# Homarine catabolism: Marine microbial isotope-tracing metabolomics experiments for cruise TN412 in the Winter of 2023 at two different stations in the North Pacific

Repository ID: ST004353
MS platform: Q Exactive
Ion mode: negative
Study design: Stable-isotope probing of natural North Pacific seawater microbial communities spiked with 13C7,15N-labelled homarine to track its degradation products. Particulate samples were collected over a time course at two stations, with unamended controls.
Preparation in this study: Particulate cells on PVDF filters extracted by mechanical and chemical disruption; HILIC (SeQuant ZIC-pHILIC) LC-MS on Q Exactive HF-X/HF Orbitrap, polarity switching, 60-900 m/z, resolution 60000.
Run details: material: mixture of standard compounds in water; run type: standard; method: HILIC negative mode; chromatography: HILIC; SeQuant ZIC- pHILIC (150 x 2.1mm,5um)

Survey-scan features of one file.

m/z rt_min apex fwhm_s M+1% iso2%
158.071 14.03 3.6e4 22 - -
76.003 14.04 6.4e4 12 - -
87.019 14.06 4.6e4 7 - -
99.008 14.06 3.8e4 22 - -
149.962 14.06 3.8e4 51 - -
84.027 14.08 4.5e4 21 - -
151.039 14.08 3.5e4 19 - -
61.000 14.09 3.7e5 45 - -
289.115 14.12 2.9e5 11 12 -
173.977 14.12 4.9e4 28 - -
80.964 14.14 3.6e5 13 - -
61.037 14.14 5.3e4 7 - -
196.062 14.14 3.7e4 11 - -
222.929 14.15 4.3e4 16 - -
132.983 14.17 4.3e5 8 - -
94.963 14.17 3.7e4 29 - -
110.024 14.22 4.5e4 59 - -
129.055 14.22 3.7e4 14 - -
132.983 14.25 4.6e5 8 - -
129.030 14.26 4.4e4 9 - -
147.030 14.28 4.2e4 21 - -
191.093 14.29 5.3e4 14 - -
191.057 14.29 4.9e4 14 - -
204.088 14.29 3.9e4 18 - -
146.024 14.34 4.1e4 30 - -
61.017 14.37 4.5e5 9 - -
80.964 14.37 4.0e5 11 - -
134.981 14.37 1.7e5 199 - -
283.637 14.37 4.1e4 196 - -
212.239 14.37 3.6e4 11 - -
263.912 14.37 3.5e4 9 - -
140.965 14.39 1.8e5 205 - -
78.918 14.39 5.7e4 19 - -
141.066 14.39 5.0e4 10 - -
207.953 14.39 4.1e4 36 - -
423.030 14.42 6.2e4 18 - -
188.954 14.42 5.2e4 57 - -
146.054 14.45 4.6e4 24 - -
96.959 14.46 3.6e5 4 - -
133.051 14.48 2.9e5 11 - -
214.081 14.48 1.4e5 62 - -
169.051 14.48 6.4e4 10 - -
230.104 14.48 4.8e4 18 - -
155.035 14.48 4.5e4 7 - -
274.909 14.48 4.0e4 7 - -
94.963 14.48 3.9e4 12 - -
99.008 14.48 3.6e4 15 - -
61.005 14.50 7.0e4 7 - -
159.030 14.50 3.6e4 7 - -
122.035 14.51 3.3e5 7 - -
148.961 14.51 2.6e5 151 - -
222.929 14.51 4.9e4 25 - -
214.081 14.53 1.0e5 25 - -
100.003 14.53 4.5e4 19 - -
61.027 14.54 7.0e4 13 - -
214.933 14.54 5.7e4 29 - -
174.974 14.54 4.9e4 83 - -
72.992 14.54 3.7e4 7 - -
80.964 14.56 3.3e5 5 - -
61.043 14.56 4.1e4 15 - -
191.975 14.57 9.8e4 57 - -
208.949 14.57 4.4e4 35 - -
256.947 14.62 7.3e4 48 - -
66.008 14.65 3.9e5 12 - -
107.037 14.65 6.4e4 15 - -
174.940 14.65 5.4e4 48 - -
149.962 14.65 4.5e4 36 - -
149.054 14.65 3.9e4 14 - -
122.035 14.67 3.3e5 5 - -
200.057 14.67 5.0e4 16 - -
280.906 14.67 3.9e4 6 - -
171.138 14.67 3.7e4 8 - -
148.062 14.67 3.7e4 53 - -
125.035 14.68 1.2e5 16 - -
147.030 14.68 6.4e4 15 - -
205.073 14.68 4.9e4 31 - -
177.041 14.68 4.5e4 9 - -
115.014 14.68 4.1e4 15 - -
135.067 14.70 5.8e4 16 - -
61.037 14.70 5.6e4 26 - -
191.057 14.70 4.3e4 22 - -
82.029 14.71 4.3e5 13 - -
81.045 14.71 3.5e5 62 - -
124.051 14.71 2.1e5 18 - -
121.040 14.71 1.6e5 20 - -
101.034 14.71 4.6e4 22 - -
122.071 14.71 3.9e4 27 - -
151.039 14.74 4.0e4 29 - -
61.036 14.79 9.2e4 14 - -
169.051 14.79 6.2e4 14 - -
150.958 14.79 5.0e4 74 - -
155.035 14.79 4.9e4 9 - -
172.051 14.81 4.6e4 16 - -
176.057 14.85 3.6e4 15 - -
80.964 14.87 4.6e5 44 - -
92.049 14.87 1.2e5 93 - -
192.972 14.87 8.0e4 103 - -
272.924 14.87 5.9e4 71 - -
129.030 14.87 4.5e4 9 - -
87.019 14.90 4.6e4 74 - -
128.034 14.90 4.0e4 14 - -
194.905 14.91 5.6e4 35 - -
112.998 14.91 4.9e4 36 - -
241.084 14.91 3.8e4 11 - -
61.017 14.95 4.3e5 5 - -
124.050 14.95 1.8e5 12 - -
214.081 14.95 1.3e5 11 - -
61.001 14.96 1.5e5 16 - -
61.027 14.96 7.8e4 6 - -
207.953 14.96 4.2e4 12 - -
132.019 14.99 5.0e4 39 - -
169.051 14.99 4.3e4 14 - -
172.051 14.99 3.9e4 11 - -
93.019 14.99 3.7e4 19 - -
237.124 15.01 4.9e4 23 - -
146.054 15.01 4.4e4 20 - -
148.112 15.01 3.6e4 9 - -
135.944 15.02 1.6e5 86 - -
115.050 15.02 4.3e4 9 - -
96.044 15.02 3.8e4 12 - -
252.921 15.04 6.0e4 21 - -
96.056 15.07 1.7e5 79 - -
73.016 15.07 4.8e4 17 - -
138.066 15.08 2.2e5 14 - -
99.019 15.08 1.8e5 24 - -
72.992 15.08 6.5e4 15 - -
191.057 15.08 5.7e4 28 - -
126.030 15.08 5.1e4 15 - -
176.046 15.08 4.8e4 29 - -
171.138 15.08 3.7e4 10 - -
84.044 15.08 3.6e4 15 - -
78.918 15.10 4.9e4 41 - -
234.923 15.10 4.4e4 19 - -
241.084 15.12 3.7e4 13 - -
238.878 15.12 3.6e4 7 - -
103.998 15.13 1.8e5 39 - -
61.027 15.13 9.1e4 13 - -
98.966 15.13 6.6e4 18 - -
196.927 15.13 4.8e4 14 - -
88.003 15.13 4.2e4 61 - -
80.011 15.13 3.6e4 5 - -
118.941 15.15 1.4e5 16 - -
176.932 15.15 9.4e4 21 - -
138.937 15.15 5.9e4 11 - -
147.055 15.15 4.9e4 34 - -
255.100 15.15 3.5e4 11 - -
136.939 15.16 4.0e5 19 - -
98.955 15.16 2.3e5 17 - -
152.917 15.16 1.4e5 14 - -
97.958 15.16 6.7e4 12 - -
212.017 15.16 3.7e4 24 - -
61.001 15.18 2.6e5 6 - -
194.930 15.18 1.4e5 20 - -
160.062 15.18 7.5e4 7 - -
135.038 15.18 3.8e4 27 - -
177.041 15.18 3.7e4 8 - -
243.100 15.18 3.7e4 20 - -
137.940 15.19 1.1e5 24 - -
214.081 15.19 1.1e5 15 - -
61.027 15.19 7.5e4 19 - -
216.897 15.19 7.3e4 12 - -
157.011 15.21 4.2e4 27 - -
268.899 15.21 3.7e4 7 - -
210.908 15.22 7.0e4 19 - -
117.045 15.29 7.7e4 9 - -
107.037 15.29 7.6e4 11 - -
135.019 15.29 4.8e4 61 - -
188.094 15.29 4.7e4 29 - -
137.054 15.29 4.2e4 20 - -
107.060 15.29 4.1e4 6 - -
229.084 15.29 3.6e4 13 - -
61.002 15.30 1.7e5 5 - -
176.082 15.30 5.2e4 50 - -
172.051 15.30 4.2e4 20 - -
211.912 15.32 6.4e4 11 - -
212.132 15.32 4.5e4 47 - -
94.963 15.32 4.4e4 69 - -
128.034 15.32 3.6e4 8 - -
203.056 15.33 5.8e4 15 - -
205.073 15.33 5.2e4 19 - -
101.034 15.33 4.1e4 25 - -
126.030 15.33 3.7e4 6 - -
132.019 15.36 5.8e4 22 - -
98.965 15.36 4.5e4 4 - -
88.003 15.36 4.0e4 6 - -
168.077 15.36 3.7e4 6 - -
166.974 15.38 1.1e5 13 - -
121.059 15.39 4.2e4 22 - -
78.958 15.41 1.7e5 12 - -
199.073 15.41 4.5e4 23 - -
150.959 15.42 5.1e4 30 - -
88.987 15.47 2.1e5 6 - -
61.043 15.49 3.9e4 6 - -
154.061 15.50 4.9e4 63 - -
128.967 15.52 7.2e4 15 - -
112.039 15.52 6.2e4 22 - -
180.077 15.52 5.1e4 28 - -
125.071 15.52 3.6e4 7 - -
229.084 15.52 3.6e4 7 - -
61.017 15.53 3.4e5 5 - -
